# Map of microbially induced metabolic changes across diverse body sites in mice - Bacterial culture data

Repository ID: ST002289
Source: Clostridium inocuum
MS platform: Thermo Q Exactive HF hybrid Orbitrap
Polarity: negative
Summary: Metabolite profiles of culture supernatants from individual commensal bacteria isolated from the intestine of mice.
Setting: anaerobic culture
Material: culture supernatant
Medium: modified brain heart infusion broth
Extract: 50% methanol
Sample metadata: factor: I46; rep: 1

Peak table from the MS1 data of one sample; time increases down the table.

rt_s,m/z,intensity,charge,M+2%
441,243.061,1.2e4,-,-
442,214.032,6.4e4,1,-
442,113.007,5.1e4,-,-
442,430.027,1.3e4,-,-
442,202.127,3.5e4,-,-
442,272.160,1.4e4,-,-
442,144.977,1.1e4,-,-
442,378.165,1.0e4,-,-
443,299.121,4.8e4,1,-
443,252.045,3.7e4,-,-
443,342.177,3.3e4,1,-
443,333.074,2.9e4,-,-
443,320.032,2.9e4,-,-
443,146.082,2.9e4,-,-
443,329.988,2.8e4,-,-
443,358.197,2.2e4,-,-
443,146.045,2.2e4,-,-
443,260.005,1.6e4,-,-
443,397.975,1.5e4,-,-
443,388.020,1.3e4,-,-
443,219.076,1.0e4,-,-
443,214.069,9.9e3,-,-
443,391.106,9.8e3,-,-
443,367.108,9.7e3,-,-
444,255.131,8.2e4,1,-
444,303.095,4.9e4,1,-
444,228.084,2.3e4,-,-
444,323.118,1.5e4,-,-
444,388.182,1.4e4,-,-
444,347.121,1.4e4,-,-
444,287.955,1.4e4,-,-
445,279.134,9.3e4,1,-
445,84.990,8.7e4,-,-
445,332.014,7.0e4,1,6
445,384.027,6.6e4,1,-
445,270.035,2.9e4,-,-
445,238.024,2.8e4,-,-
445,202.048,2.4e4,-,-
445,400.001,2.4e4,-,-
445,142.981,2.1e4,-,-
445,156.063,2.1e4,-,-
445,451.108,2.1e4,-,-
445,452.014,2.0e4,-,-
445,397.068,1.8e4,-,-
445,289.955,1.7e4,-,-
445,257.161,1.4e4,-,-
445,306.011,1.4e4,-,-
445,303.166,1.3e4,-,-
445,194.891,1.2e4,-,-
445,240.021,1.2e4,-,-
445,467.988,1.1e4,-,-
445,286.956,1.1e4,-,-
445,319.126,1.0e4,-,-
445,341.107,7.2e4,1,-
445,465.171,6.3e4,-,-
445,325.995,5.7e4,1,11
445,161.045,5.6e4,1,14
445,455.100,5.1e4,1,-
445,399.094,3.1e4,-,-
445,140.985,2.0e4,-,-
445,347.977,1.8e4,-,-
445,533.158,1.7e4,-,-
445,405.102,1.3e4,-,-
445,377.084,1.2e4,-,-
445,283.957,1.0e4,-,-
445,274.118,1.0e4,-,-
445,338.022,1.0e4,-,-
445,409.094,9.7e3,-,-
446,320.160,9.9e4,1,-
446,103.003,1.2e4,-,-
447,98.971,3.4e4,-,-
447,84.009,1.8e4,-,-
447,388.147,1.2e4,-,-
448,135.970,4.5e4,-,-
448,398.189,3.0e4,-,-
448,350.170,1.8e4,1,-
448,184.072,1.7e4,-,-
448,297.144,1.7e4,-,-
448,101.024,1.1e4,-,-
450,545.280,1.2e4,1,-
450,333.105,1.2e4,-,-
450,369.224,1.2e4,-,-
450,83.025,9.7e3,-,-
451,265.118,9.0e4,1,-
451,159.869,7.2e4,-,-
451,213.123,4.1e4,1,-
451,153.031,2.5e4,-,-
451,387.223,1.4e4,-,-
451,215.055,1.1e4,-,-
452,401.128,9.2e4,1,-
452,134.864,9.0e4,-,-
452,134.865,6.1e4,-,-
452,136.862,3.7e4,-,-
452,332.107,1.8e4,-,-
452,245.095,2.5e4,-,-
452,157.869,1.8e4,1,50
453,373.003,5.4e4,-,-
453,192.928,4.2e4,-,-
453,111.019,3.1e4,-,-
453,85.999,1.4e4,-,-
454,166.053,9.2e4,1,4
454,284.098,5.7e4,-,-
454,372.212,3.7e4,1,-
454,585.301,1.1e4,1,-
454,123.911,9.7e3,-,-
455,291.145,6.0e4,1,-
455,337.150,4.1e4,1,-
455,298.176,1.7e4,1,-
455,396.031,1.6e4,-,-
455,392.181,1.1e4,-,-
455,112.963,5.7e4,-,-
457,249.807,4.9e4,-,-
457,193.072,3.7e4,1,-
457,112.978,9.6e3,-,-
458,113.007,6.7e4,-,-
458,112.974,1.0e4,-,-
458,210.087,7.5e4,1,-
458,112.963,6.7e4,-,-
458,372.212,2.3e4,-,-
458,520.908,2.0e4,-,-
458,409.244,1.5e4,-,-
458,333.105,1.3e4,-,-
458,429.233,1.1e4,-,-
458,488.059,1.1e4,-,-
458,278.074,1.1e4,-,-
459,265.118,7.7e4,1,-
459,452.921,4.3e4,1,-
459,400.907,2.2e4,-,-
459,468.894,1.8e4,-,-
459,112.977,1.7e4,-,-
459,588.895,1.3e4,-,-
459,470.223,1.3e4,-,-
459,536.881,1.2e4,-,-
459,112.993,1.1e4,-,-
459,621.215,1.1e4,1,-
459,340.147,9.5e3,-,-
460,384.933,7.7e4,1,-
460,272.160,5.7e4,1,-
460,259.985,3.2e4,-,-
460,184.072,2.5e4,-,-
460,523.250,1.4e4,1,-
460,343.197,1.1e4,-,-
461,113.008,5.1e4,-,-
461,329.042,2.3e4,-,-
461,745.320,1.3e4,1,-
461,112.995,1.3e4,-,-
461,112.993,1.1e4,-,-
461,250.030,1.0e4,-,-
462,401.239,1.5e4,1,-
462,289.150,1.1e4,-,-
462,629.328,1.0e4,1,-
463,553.228,6.4e4,1,-
463,226.130,4.0e4,1,-
463,286.092,3.9e4,1,-
463,357.213,2.8e4,1,-
463,302.171,1.8e4,-,-
463,391.069,9.7e3,-,-
464,274.118,4.0e4,1,-
464,401.128,3.9e4,1,-
464,323.082,3.7e4,1,-
464,344.181,2.4e4,1,-
464,447.223,1.6e4,1,-
464,371.228,1.4e4,1,-
464,123.911,1.1e4,-,-
464,271.069,1.0e4,-,-
464,219.080,8.3e4,-,-
464,156.077,5.7e4,-,-
464,287.067,1.2e4,-,-
464,224.064,1.1e4,-,-
464,352.147,9.5e3,-,-
465,284.160,7.5e4,1,-
465,289.079,4.5e4,-,-
465,461.271,3.4e4,-,-
465,415.197,1.9e4,1,-
465,359.132,1.4e4,-,-
466,470.187,3.2e4,1,-
466,312.116,2.3e4,-,-
466,328.186,2.2e4,1,-
466,237.098,1.6e4,-,-
467,228.098,4.1e4,-,-
467,363.187,3.9e4,1,-
467,358.171,2.8e4,1,-
467,401.067,1.9e4,-,-
467,505.297,1.7e4,-,-
467,332.138,1.7e4,-,-
467,193.072,1.6e4,-,-
467,367.108,1.5e4,-,-
467,286.109,1.0e4,-,-
467,274.153,1.0e4,-,-
467,277.118,7.9e4,1,-
467,243.145,3.8e4,-,-
467,309.132,3.5e4,1,32
467,523.213,2.8e4,1,-
467,657.322,1.8e4,-,-
467,345.105,1.2e4,-,-
467,380.180,1.1e4,-,-
468,358.197,7.6e4,1,-
468,258.144,4.3e4,-,-
468,272.160,3.6e4,-,-
468,615.312,1.7e4,1,-
